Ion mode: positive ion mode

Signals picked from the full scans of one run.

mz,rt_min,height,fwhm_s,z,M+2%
723.623,17.12,7.4e1,6,-,-
1053.933,17.12,5.0e1,9,-,-
645.563,17.12,1.6e2,3,-,-
423.361,17.12,1.3e2,17,-,-
425.379,17.12,1.2e2,13,-,-
511.411,17.12,1.2e2,5,-,-
460.367,17.12,8.5e1,7,-,-
692.704,17.12,7.7e1,8,-,-
427.390,17.12,6.8e1,3,-,-
833.254,17.12,5.8e1,4,-,-
832.252,17.12,5.7e1,16,-,-
369.317,17.12,5.6e1,21,-,-
410.352,17.13,1.6e2,3,-,-
685.576,17.13,1.2e2,5,-,-
540.453,17.13,1.2e2,6,-,-
708.639,17.13,1.1e2,4,-,-
443.339,17.13,9.8e1,23,-,-
920.735,17.13,9.7e1,12,-,-
1099.965,17.13,4.1e1,3,-,-
555.463,17.14,1.6e2,4,-,-
701.605,17.14,1.4e2,7,-,-
640.555,17.14,1.4e2,5,-,-
653.563,17.14,1.4e2,4,-,-
682.602,17.14,1.2e2,6,-,-
448.371,17.14,7.5e1,4,-,-
676.645,17.15,1.4e2,3,-,-
403.306,17.15,9.6e1,17,-,-
433.352,17.15,8.1e1,7,-,-
1025.888,17.15,6.0e1,5,1,-
987.847,17.15,5.0e1,4,-,-
923.768,17.15,5.0e1,3,-,-
1013.882,17.15,4.8e1,6,-,-
670.585,17.16,1.6e2,16,-,-
539.447,17.16,1.4e2,4,-,-
379.311,17.16,1.3e2,9,-,-
667.573,17.17,1.4e2,6,-,-
466.412,17.17,1.2e2,6,-,-
392.307,17.17,6.4e1,7,-,-
922.751,17.17,6.1e1,5,-,-
352.309,17.17,4.7e1,3,-,-
